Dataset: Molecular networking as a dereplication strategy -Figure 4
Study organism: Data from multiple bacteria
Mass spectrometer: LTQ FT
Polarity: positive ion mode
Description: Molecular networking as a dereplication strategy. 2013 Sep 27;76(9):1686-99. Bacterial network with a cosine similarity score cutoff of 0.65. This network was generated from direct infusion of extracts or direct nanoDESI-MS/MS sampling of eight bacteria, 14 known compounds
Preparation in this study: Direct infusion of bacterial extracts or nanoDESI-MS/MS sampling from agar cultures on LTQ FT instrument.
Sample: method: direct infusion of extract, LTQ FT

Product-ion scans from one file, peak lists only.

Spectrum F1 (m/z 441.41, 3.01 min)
227.18|1793
272.03|2893
280.92|826
281.77|789
285.57|1296
303.81|939
312.15|6592
324.49|3684
330.77|573
336.32|621
350.42|2069
351.00|2632
351.95|699
359.63|10000
360.20|6084
367.07|1482
370.14|544
383.75|3093
390.18|1132
392.78|769
397.11|5132
398.19|1353
399.59|732
403.14|962
404.38|1594
406.35|1290
410.35|1501
411.20|3286
412.22|2006
414.32|803
423.13|2805
424.18|3503
425.14|2856
427.41|574
432.16|5542
432.84|1370

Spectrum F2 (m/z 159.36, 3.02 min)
62.82|230
74.94|191
90.77|394
98.94|1207
99.88|877
112.00|136
112.95|1509
113.95|223
114.80|917
115.85|392
116.84|120
117.80|506
129.91|396
130.85|1327
131.90|10000
140.94|2698
141.87|636
142.96|284
147.10|151
148.81|756
149.83|133

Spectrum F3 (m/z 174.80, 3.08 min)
59.80|1255
84.66|6626
94.83|674
114.14|218
115.93|322
128.80|4326
130.01|1672
133.00|126
137.92|920
138.90|521
145.10|221
145.87|190
146.80|10000
150.92|122
153.08|184
156.04|3840
156.93|6108
157.94|2192
164.76|2135
165.50|553
166.09|223

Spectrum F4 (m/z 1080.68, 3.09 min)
582.46|2256
583.33|9868
737.45|516
822.31|1621
983.64|528
1061.43|10000
1062.18|586
1062.96|1254

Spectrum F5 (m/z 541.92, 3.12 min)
238.09|265
240.09|5659
258.00|915
266.16|3923
268.30|261
276.18|1160
281.08|356
282.19|542
284.13|1666
302.00|453
309.23|446
327.20|314
345.07|2036
351.37|276
387.23|270
413.22|826
451.23|299
454.27|300
491.18|338
495.24|574
496.12|256
497.23|1069
498.21|350
505.33|793
506.30|637
507.37|323
511.01|446
512.13|483
513.21|572
515.30|801
516.39|806
521.26|324
523.24|10000
524.33|869
525.23|310
531.82|1991

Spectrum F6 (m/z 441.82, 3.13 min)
206.32|1212
234.99|1324
272.64|1259
276.14|2686
277.75|1498
278.96|6992
279.54|1562
294.20|6367
315.21|1298
318.73|1276
323.54|1288
324.19|1120
326.04|3298
328.16|1917
331.18|1256
337.23|1470
346.41|2021
351.14|4321
356.28|5747
359.77|1428
360.36|2280
368.73|1510
373.00|2266
392.19|1996
395.11|2021
396.21|2659
397.35|2477
407.32|1488
407.89|1157
410.94|3806
411.75|1284
413.09|2471
423.19|9585
424.21|10000
424.95|1256
432.33|3755

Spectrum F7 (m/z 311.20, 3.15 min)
119.94|124
121.01|273
133.92|1033
134.92|1220
136.02|263
147.97|401
149.00|2544
149.97|3179
151.07|770
160.89|582
162.06|1200
162.97|770
164.06|134
238.07|110
239.02|212
240.20|118
241.10|107
252.04|1685
253.07|10000
254.09|9678
255.13|3250
265.26|116
266.10|286
267.11|1605
268.11|1069
278.25|160
279.24|212
281.06|388
282.14|340
283.23|185
292.23|291
293.09|991
294.13|924
295.13|4692
296.09|3826
302.57|111

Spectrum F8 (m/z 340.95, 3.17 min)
161.01|1906
162.04|279
163.14|215
175.04|748
178.09|255
179.09|250
241.20|408
251.22|413
254.16|831
255.02|345
263.17|630
267.98|388
268.99|1235
270.11|418
271.29|407
280.20|208
285.79|408
290.96|272
295.27|992
296.12|594
297.06|1841
298.23|809
303.88|279
304.83|205
307.20|206
308.14|10000
309.15|2004
310.23|1635
311.34|519
312.15|895
313.78|242
322.22|1317
323.15|2520
324.06|489
325.12|9810
326.28|1088

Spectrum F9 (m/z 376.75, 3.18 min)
128.80|561
148.03|582
156.09|687
188.06|452
195.06|429
213.88|1434
216.00|399
229.13|729
240.15|542
243.07|3118
244.92|399
248.02|1085
261.04|1558
263.14|452
273.13|450
286.15|1604
287.41|546
291.79|398
303.99|625
314.12|604
320.52|522
330.08|712
333.13|530
340.20|966
346.00|693
347.12|534
348.06|671
358.08|10000
359.10|4333
360.63|770
361.21|702
366.42|478
367.12|5449
367.73|1271
368.25|391
372.52|474

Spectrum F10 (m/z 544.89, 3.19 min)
240.17|4751
241.15|743
268.12|4495
269.08|4351
277.12|552
304.22|657
305.37|806
306.13|826
348.06|814
381.19|534
382.33|873
407.36|597
445.99|609
450.50|682
453.45|811
454.04|1088
455.22|831
459.45|887
461.60|972
462.70|1118
463.81|516
481.18|516
497.14|634
498.05|515
498.60|932
499.43|1302
514.04|1199
514.66|613
515.28|2216
516.35|2263
517.21|1047
526.21|10000
527.28|4653
529.01|2229
534.66|621
535.36|1437

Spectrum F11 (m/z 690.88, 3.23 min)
347.06|579
348.14|1212
352.96|118
365.27|1477
366.21|964
367.08|206
412.23|114
434.32|299
448.49|127
467.14|114
489.41|103
509.09|2174
510.11|6313
511.29|706
520.33|122
527.19|2126
528.19|6191
529.35|1161
544.32|103
570.42|318
600.27|378
601.25|212
610.45|205
620.76|109
629.28|1300
630.19|10000
631.19|1755
646.32|270
660.40|586
672.21|4756
673.21|1134
675.47|240
678.94|108

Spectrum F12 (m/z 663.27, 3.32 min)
424.36|441
495.32|900
505.00|359
509.27|368
513.64|356
538.18|326
551.36|316
573.19|1099
581.36|328
591.27|338
603.18|1199
617.54|1532
618.12|1780
619.00|407
621.27|359
631.44|1521
632.82|381
635.18|406
644.41|10000
645.36|9624
646.32|704
650.96|861
653.18|425
653.82|348

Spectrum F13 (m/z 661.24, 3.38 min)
348.22|1655
379.27|551
499.32|2423
510.39|1171
515.41|1182
523.00|589
528.55|631
548.18|595
559.49|1421
570.27|616
571.50|1581
579.27|541
579.82|3154
589.23|2881
601.09|587
603.27|622
616.30|3447
629.56|3564
630.09|540
642.44|4946
643.41|10000
644.54|2090
646.01|2593
652.40|1660

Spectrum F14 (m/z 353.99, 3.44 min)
182.18|185
253.36|193
257.91|199
263.15|1575
272.07|3420
272.77|2261
283.05|368
287.09|215
310.36|206
323.45|1177
326.05|437
327.82|197
334.18|234
335.25|1528
336.23|3706
337.32|446
338.19|10000
339.27|955
344.27|1682

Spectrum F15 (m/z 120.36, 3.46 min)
57.91|525
58.96|4412
73.86|3398
92.97|10000
101.95|4067
102.91|5913

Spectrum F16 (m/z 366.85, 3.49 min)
156.23|134
176.08|133
185.99|246
202.93|2678
203.95|2937
205.03|496
236.92|150
246.00|356
253.26|169
275.18|149
276.13|568
277.08|544
277.77|288
281.96|129
286.04|387
291.17|329
305.06|673
305.99|2964
307.07|424
320.19|194
321.10|194
322.09|390
322.73|267
323.29|240
324.27|161
331.38|197
336.12|343
337.00|425
338.11|323
347.23|127
348.07|10000
349.11|2015
350.38|149
351.26|173
357.12|521
357.77|955

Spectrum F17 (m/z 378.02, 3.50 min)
130.10|535
226.90|943
240.09|426
243.05|7656
243.96|767
253.24|417
258.22|513
261.99|1981
268.01|571
272.06|712
287.10|709
288.11|1334
296.64|739
306.19|1487
308.11|437
314.83|1436
321.48|403
331.15|1079
333.29|865
341.30|942
345.24|1371
347.34|1415
348.33|445
349.13|373
349.72|549
350.33|783
359.12|10000
360.13|5571
362.24|1017
363.41|1055
368.27|1625
369.16|492
369.90|372
371.36|475
372.99|737
373.78|420

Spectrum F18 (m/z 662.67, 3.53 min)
348.22|5068
471.18|352
499.27|331
500.09|354
526.23|735
547.55|1096
558.14|813
587.36|351
601.64|385
618.23|836
624.45|395
629.51|2725
633.09|368
643.51|2847
644.35|10000
645.37|4849
646.41|970
647.18|343

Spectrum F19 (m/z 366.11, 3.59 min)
184.97|269
202.91|6494
204.01|525
245.13|229
274.98|1124
276.13|251
305.07|4265
306.02|800
335.10|661
336.15|101
347.05|10000
348.03|2413
356.97|224

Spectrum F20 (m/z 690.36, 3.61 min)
305.09|123
347.07|2098
348.08|179
365.15|3020
366.19|265
467.22|283
509.14|9546
510.12|1490
527.17|9819
528.16|1740
569.22|354
570.30|138
599.18|359
600.36|121
629.25|10000
630.22|1998
659.23|316
671.23|3804
672.20|974

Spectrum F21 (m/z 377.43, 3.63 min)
114.91|176
152.18|166
180.87|382
185.27|152
243.11|4397
248.95|342
258.60|362
263.27|530
266.59|334
273.82|163
282.91|158
284.05|294
296.23|353
304.14|392
308.96|403
312.18|196
317.13|582
320.00|139
322.94|375
329.09|787
332.27|154
333.18|1057
336.37|896
338.95|316
341.21|1196
346.27|197
347.30|1134
348.99|946
359.24|10000
360.16|1840
360.90|667
362.23|1294
363.45|190
368.13|468
371.41|1227
377.23|295

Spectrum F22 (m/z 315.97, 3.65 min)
129.05|3162
129.96|1272
132.91|528
147.05|4148
164.09|567
165.14|410
203.05|414
210.19|803
226.26|953
226.87|424
229.93|907
235.18|591
240.08|967
242.17|1555
243.20|1208
244.26|710
251.14|690
255.16|2134
256.08|661
257.05|479
258.16|1426
259.28|675
267.16|435
269.05|1725
270.08|1626
271.08|577
273.18|818
279.19|1838
284.38|578
287.07|2252
288.15|1108
290.01|1121
297.14|10000
298.11|7251
306.06|376
306.69|1263

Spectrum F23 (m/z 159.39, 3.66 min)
62.85|171
69.93|222
74.87|255
85.92|299
86.86|295
90.71|1732
94.84|252
98.85|6074
99.87|3582
102.96|101
111.97|507
112.86|3508
114.02|242
114.83|2067
115.96|378
116.95|457
117.89|417
128.99|165
129.88|401
130.81|2253
131.90|10000
132.76|202
138.18|125
140.84|7612
142.00|1351
142.95|400
147.08|660
147.87|240
148.81|1609
150.08|166
150.61|131

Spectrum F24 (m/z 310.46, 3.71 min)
119.96|102
120.97|182
133.99|875
134.93|829
148.08|278
149.04|1927
149.98|1986
160.95|552
161.98|793
163.04|459
239.10|119
252.11|2120
253.11|10000
254.10|5098
264.03|118
266.07|333
267.06|1445
268.08|233
278.15|209
279.17|106
281.09|359
282.10|261
292.14|567
293.13|757
294.14|406
295.11|5020

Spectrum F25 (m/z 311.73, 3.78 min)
121.03|209
122.02|134
133.99|646
134.93|1024
136.05|576
142.91|130
148.09|163
148.94|1213
149.92|2089
150.98|1120
161.03|346
161.99|893
163.02|666
164.09|376
239.12|134
240.17|215
252.16|228
253.07|3984
253.97|10000
255.06|5825
256.02|233
265.11|103
266.12|130
267.00|549
268.04|1941
269.22|215
279.29|258
280.29|163
282.24|339
283.27|284
293.18|686
294.14|1217
295.20|804
296.15|5752
297.24|399

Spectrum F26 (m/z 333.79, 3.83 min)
141.82|583
225.09|552
245.19|3120
263.18|584
264.27|505
266.27|499
273.36|1531
274.27|559
277.09|1079
281.87|1406
288.45|510
290.19|2002
305.16|4436
306.22|2223
312.23|1376
315.07|10000
316.05|3359
318.09|588
319.10|4250
320.18|519
324.09|498
324.73|658
325.27|490
326.73|575

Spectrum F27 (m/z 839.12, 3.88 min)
344.04|612
424.96|412
475.27|170
496.32|417
506.32|426
515.26|764
535.23|357
563.37|671
567.05|385
572.23|331
579.59|382
587.27|216
596.22|1567
659.27|601
668.50|918
673.04|374
675.73|173
677.13|652
686.59|977
719.14|422
723.22|338
748.18|176
749.45|203
754.91|189
758.29|1442
764.55|179
765.18|585
784.73|186
795.47|729
800.50|642
808.41|610
809.27|178
819.59|9517
820.48|10000
821.39|3391
828.05|374

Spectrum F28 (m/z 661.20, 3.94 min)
348.31|2942
417.22|1332
429.86|1317
499.41|901
510.36|424
526.82|458
531.05|852
545.18|1578
546.14|1161
546.73|447
559.45|429
570.31|2598
571.55|428
579.23|1084
600.18|1422
616.38|2117
617.41|2223
630.13|2291
640.00|452
642.30|7896
643.36|10000
644.37|4561
646.73|1516

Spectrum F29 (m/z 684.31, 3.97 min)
457.23|649
459.18|407
512.50|626
513.23|751
515.38|1827
520.32|621
523.32|545
533.32|707
538.14|831
544.18|337
553.36|285
554.23|787
555.29|1558
556.32|778
563.10|1345
569.33|1610
581.22|763
585.73|265
593.45|2335
594.27|301
596.22|582
602.27|302
624.00|348
626.33|757
636.36|1287
639.37|1239
653.17|2236
654.38|3550
664.18|320
665.33|7236
666.28|10000
667.24|1628
674.59|2247

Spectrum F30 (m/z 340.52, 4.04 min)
160.89|1531
162.06|685
174.92|1112
192.95|472
206.02|479
224.23|486
240.38|363
254.17|999
256.13|447
257.07|390
267.44|920
268.12|975
269.13|803
270.28|1164
280.22|366
283.19|583
286.38|532
291.19|521
295.54|1959
297.15|2094
298.16|398
298.92|363
300.26|380
303.73|880
305.39|1317
308.17|6201
309.25|1199
310.22|2247
310.92|920
312.12|1149
313.41|1726
322.13|2903
323.13|3413
324.13|1014
325.12|10000
326.20|1738

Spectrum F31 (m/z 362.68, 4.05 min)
129.20|557
168.98|523
183.03|637
231.23|512
247.01|1447
249.11|930
259.22|643
263.05|997
270.08|617
272.11|2737
273.02|803
278.79|948
280.15|690
281.01|6265
284.18|546
285.13|1212
293.11|563
298.39|545
301.95|530
306.37|766
313.71|635
316.23|648
318.07|2888
319.26|663
321.39|593
332.20|2710
335.11|679
337.25|593
338.20|513
344.26|10000
345.26|2656
346.01|1020
350.00|771
353.10|3491
353.73|2224
355.38|633

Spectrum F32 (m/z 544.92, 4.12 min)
176.05|513
240.05|1965
241.20|1249
259.22|394
266.05|646
268.11|2050
269.20|2661
280.14|364
306.28|1265
317.41|511
328.50|407
348.14|471
374.33|539
382.13|1124
383.18|1372
407.33|522
411.68|493
412.34|1270
416.20|1615
455.04|370
462.82|1606
474.23|509
498.37|1038
500.33|1656
501.22|504
505.73|1070
508.45|994
508.95|554
510.96|450
514.46|828
515.34|3284
516.42|2465
520.86|450
526.31|10000
527.30|8438
529.50|717

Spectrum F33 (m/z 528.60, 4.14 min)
184.97|256
240.01|293
270.10|326
305.13|280
306.27|257
347.10|4758
348.00|8901
349.22|307
365.03|4316
366.08|6978
367.04|691
395.19|380
400.25|342
438.10|710
439.09|303
442.40|233
467.19|1454
468.18|8184
469.13|1246
477.12|511
479.17|392
483.20|389
483.99|243
491.82|300
498.18|429
507.15|536
508.16|660
509.18|2874
510.15|10000
511.20|1630
512.30|338
515.26|1836
516.31|773
517.28|472
518.37|2659
519.02|562

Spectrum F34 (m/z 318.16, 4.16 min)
117.91|206
206.00|301
211.82|191
229.82|186
242.23|379
246.31|649
247.09|233
250.23|456
251.00|195
256.18|209
266.45|195
270.17|1165
274.18|194
276.24|543
290.23|1063
291.05|601
294.27|270
299.21|3660
300.03|10000
300.97|580
303.09|183
309.30|1018
318.13|401

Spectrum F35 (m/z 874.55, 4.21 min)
515.55|336
540.45|317
549.23|860
551.36|329
553.41|622
602.36|1177
603.45|351
671.27|332
689.36|372
692.82|304
694.68|681
710.64|314
711.28|1522
713.50|746
732.82|326
737.27|345
745.26|1990
750.27|371
753.22|685
770.86|670
794.87|724
797.23|1023
800.23|820
830.18|2698
843.18|1604
847.18|381
848.00|329
855.39|10000
856.39|7881
857.29|1261
858.45|498
863.00|305

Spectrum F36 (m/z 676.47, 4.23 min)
386.41|442
391.95|380
401.40|385
432.18|508
455.23|593
493.35|835
513.21|1674
526.73|607
530.22|403
538.39|1100
541.41|377
547.46|903
549.59|386
559.31|1025
560.23|1792
561.40|491
575.41|378
611.45|765
617.69|921
618.63|839
630.18|1039
631.47|1489
632.51|1539
633.27|656
635.30|373
640.40|421
643.46|920
644.73|1379
645.53|2632
646.18|1153
646.95|394
647.69|1414
657.33|10000
658.38|3667
659.40|2189
666.22|407

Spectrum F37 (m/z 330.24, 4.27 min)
129.00|204
168.09|244
182.05|426
199.05|671
200.97|1743
216.00|257
216.86|583
241.14|454
259.91|629
266.09|717
271.08|745
275.18|224
284.17|2250
285.28|891
286.14|1214
288.09|260
297.73|221
301.18|1008
302.39|2476
303.09|221
307.36|262
312.17|10000
313.11|3933
314.27|1064
315.05|7915
316.09|220
321.10|1665
321.73|320
322.67|1238

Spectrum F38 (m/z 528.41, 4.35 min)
185.02|175
203.07|137
240.06|112
298.15|132
305.07|280
347.11|10000
348.05|1719
349.22|168
356.14|116
365.03|7881
366.08|1606
395.32|113
399.02|129
407.12|219
408.21|106
437.09|407
438.11|149
467.10|5840
468.11|1818
469.13|118
479.14|288
483.18|141
484.28|218
497.26|294
508.11|320
509.18|6611
510.20|2393
511.29|260
512.33|128
515.17|693
516.16|463
517.23|216
518.39|673
518.95|282

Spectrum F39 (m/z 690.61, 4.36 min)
305.19|145
347.08|1727
348.20|173
365.10|3022
366.26|346
467.15|293
509.18|9150
510.19|1713
527.21|9629
528.19|1803
569.19|355
599.19|408
600.28|111
629.19|10000
630.21|2031
659.23|246
671.23|3572
672.24|1078

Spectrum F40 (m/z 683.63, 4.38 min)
395.73|380
455.36|405
456.27|390
501.31|839
507.55|333
521.36|339
530.18|414
540.59|940
545.27|335
547.09|390
554.42|2355
555.12|1974
569.22|1564
572.82|457
593.37|1578
595.09|432
601.29|1815
602.36|335
623.28|1310
635.18|373
639.30|2113
652.45|1761
653.47|5093
655.55|376
656.13|825
656.82|364
659.09|417
664.44|7031
665.29|10000
666.19|2369
668.32|727
